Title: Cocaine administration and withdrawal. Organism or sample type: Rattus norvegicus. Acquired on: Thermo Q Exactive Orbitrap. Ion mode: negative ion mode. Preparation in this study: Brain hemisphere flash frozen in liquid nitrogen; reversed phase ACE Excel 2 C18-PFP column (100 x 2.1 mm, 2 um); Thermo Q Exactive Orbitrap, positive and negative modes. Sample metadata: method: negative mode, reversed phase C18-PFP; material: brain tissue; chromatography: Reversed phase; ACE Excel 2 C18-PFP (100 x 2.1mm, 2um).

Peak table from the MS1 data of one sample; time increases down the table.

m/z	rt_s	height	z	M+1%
440.1	174	6.3e3	-	-
791.4	174	6.2e3	-	-
953.8	174	5.9e3	-	-
498.1	174	5.8e3	-	-
456.2	174	5.7e3	-	-
649.9	174	5.7e3	-	-
982.9	174	5.6e3	-	-
923.8	174	5.5e3	-	-
894.2	174	3.1e4	-	-
302.2	174	2.4e4	1	17
475.3	174	1.3e4	-	-
258.1	174	1.3e4	-	-
438.3	174	1.1e4	-	-
519.9	174	1.0e4	-	-
643.1	174	9.4e3	1	56
558.3	174	9.0e3	-	-
749.0	174	8.9e3	-	-
540.2	174	8.7e3	1	37
804.1	174	7.8e3	-	-
582.1	174	7.6e3	-	-
857.1	174	7.5e3	1	81
970.0	174	7.3e3	1	59
892.6	174	6.9e3	-	-
680.7	174	6.6e3	-	-
439.1	174	6.5e3	-	-
734.0	174	6.4e3	-	-
578.1	174	6.2e3	-	-
984.5	174	5.8e3	-	-
719.2	174	5.7e3	-	-
779.8	174	5.6e3	-	-
443.9	175	5.1e4	1	23
738.1	175	3.7e4	1	31
558.7	175	2.7e4	-	-
581.1	175	2.6e4	1	19
474.3	175	2.3e4	-	-
583.2	175	1.9e4	1	43
735.4	175	1.8e4	-	-
560.1	175	1.4e4	-	-
560.6	175	1.3e4	1	56
585.0	175	1.0e4	-	-
944.0	175	9.7e3	1	67
959.0	175	8.2e3	1	37
962.0	175	8.1e3	-	-
805.3	175	6.8e3	-	-
425.1	175	5.8e3	-	-
942.8	175	5.8e3	-	-
680.1	175	5.8e3	-	-
801.7	175	5.7e3	-	-
783.2	175	4.3e4	-	-
270.0	175	2.9e4	1	27
922.4	175	2.0e4	1	83
371.2	175	1.5e4	1	37
785.1	175	1.2e4	-	-
932.5	175	9.9e3	-	-
383.2	175	9.4e3	-	-
920.0	175	8.9e3	1	69
477.4	175	6.9e3	-	-
679.1	175	6.8e3	-	-
896.5	175	5.9e3	-	-
269.3	175	5.7e3	-	-
720.3	175	2.7e4	-	-
605.2	175	2.6e4	-	-
628.2	175	1.5e4	-	-
988.9	176	9.2e3	1	50
849.7	176	8.6e3	-	-
338.2	176	7.6e3	-	-
384.1	176	7.3e3	-	-
682.1	176	6.1e3	-	-
293.2	176	5.6e3	-	-
745.1	176	4.2e4	1	46
747.2	176	1.6e4	-	-
966.0	176	6.8e3	-	-
743.1	177	4.7e4	1	49
766.8	177	9.4e3	1	55
661.3	177	6.4e3	-	-
991.2	177	3.9e4	1	45
381.9	177	1.8e4	-	-
765.0	177	1.3e4	1	35
992.0	177	1.2e4	-	-
786.1	177	1.2e4	1	67
458.0	177	7.1e3	1	44
559.4	177	7.0e3	-	-
890.3	177	5.9e3	-	-
601.7	178	1.2e4	1	54
604.0	178	9.0e3	-	-
767.1	178	7.3e3	1	71
748.1	178	6.1e3	-	-
713.4	178	5.8e3	-	-
733.6	178	9.7e3	-	-
781.3	178	6.3e3	-	-
758.0	179	1.3e4	1	71
642.4	179	1.0e4	1	59
667.0	179	7.8e3	-	-
780.1	179	5.9e3	-	-
738.0	179	2.6e4	1	45
777.1	179	1.4e4	1	30
892.8	179	1.0e4	-	-
760.2	179	1.0e4	-	-
375.2	180	4.9e4	1	21
750.3	180	4.4e4	-	-
773.1	180	4.2e4	1	33
705.0	180	3.7e4	1	35
287.0	180	2.3e4	1	15
775.2	180	2.0e4	1	31
241.1	180	1.3e4	-	-
271.2	180	1.2e4	-	-
795.0	180	1.0e4	-	-
848.9	180	8.4e3	-	-
242.2	180	5.9e3	-	-
411.2	180	5.7e3	1	43
770.4	180	2.8e4	1	48
377.2	180	2.1e4	1	21
397.2	180	1.7e4	1	35
893.4	180	1.6e4	-	-
903.4	180	7.8e3	-	-
934.6	180	6.9e3	-	-
726.1	181	3.8e4	1	37
528.3	181	3.0e4	1	29
338.3	181	8.3e3	-	-
227.1	181	8.0e3	1	23
846.9	181	7.8e3	1	76
871.1	181	6.9e3	-	-
374.2	181	6.2e3	-	-
716.4	181	6.0e3	-	-
471.2	181	1.8e4	-	-
253.2	181	1.3e4	-	-
372.1	181	1.2e4	-	-
336.2	181	5.8e3	-	-
465.2	182	1.6e4	-	-
850.5	182	7.1e3	-	-
713.4	182	1.1e4	1	49
961.0	182	9.4e3	-	-
921.2	182	9.3e3	-	-
933.2	182	6.1e3	-	-
314.2	183	5.8e3	-	-
973.0	183	5.6e3	-	-
309.1	183	5.6e3	-	-
373.1	183	1.3e4	-	-
283.2	184	1.6e4	1	28
638.8	184	1.4e4	1	45
301.1	184	6.6e3	-	-
880.2	184	2.4e4	1	39
553.2	184	2.1e4	-	-
348.8	184	1.5e4	-	-
305.1	184	1.4e4	-	-
471.2	184	1.4e4	1	50
224.1	184	1.3e4	-	-
575.1	184	9.0e3	1	45
473.1	184	7.6e3	-	-
287.2	184	7.0e3	-	-
857.2	184	6.1e3	-	-
363.1	184	5.9e3	-	-
207.1	184	5.9e3	-	-
555.3	184	5.8e3	-	-
969.9	184	3.7e4	1	57
982.0	184	1.4e4	1	40
560.0	184	8.8e3	1	33
981.1	185	1.3e4	-	-
992.2	185	6.9e3	1	47
944.1	185	5.9e3	-	-
656.2	185	5.5e3	-	-
989.0	185	6.0e3	-	-
470.3	186	7.5e3	-	-
228.1	187	4.7e4	-	-
225.2	187	1.4e4	-	-
677.5	187	9.0e3	-	-
804.5	187	8.2e3	-	-
814.1	187	6.8e3	1	68
788.9	187	6.5e3	-	-
468.5	187	6.4e3	-	-
471.6	187	6.1e3	-	-
998.8	187	4.2e4	1	34
507.0	187	3.6e4	1	40
511.0	187	3.1e4	1	31
775.7	187	2.6e4	1	27
629.9	187	2.3e4	1	29
996.7	187	2.2e4	1	64
773.9	187	2.0e4	1	59
627.8	187	1.9e4	-	-
229.1	187	1.5e4	-	-
997.7	187	1.5e4	-	-
750.0	187	1.5e4	-	-
802.7	187	1.5e4	-	-
751.2	187	1.3e4	-	-
789.8	187	1.1e4	1	48
657.3	187	1.1e4	-	-
468.8	187	1.1e4	-	-
497.3	187	1.0e4	-	-
777.9	187	9.3e3	-	-
994.7	187	8.7e3	1	51
796.0	187	8.3e3	-	-
787.8	187	7.4e3	-	-
709.8	187	6.9e3	-	-
861.2	187	6.8e3	-	-
610.8	187	6.7e3	-	-
472.5	187	6.3e3	-	-
300.2	187	6.2e3	-	-
289.4	187	5.9e3	-	-
632.4	187	5.8e3	-	-
751.9	188	3.2e4	1	62
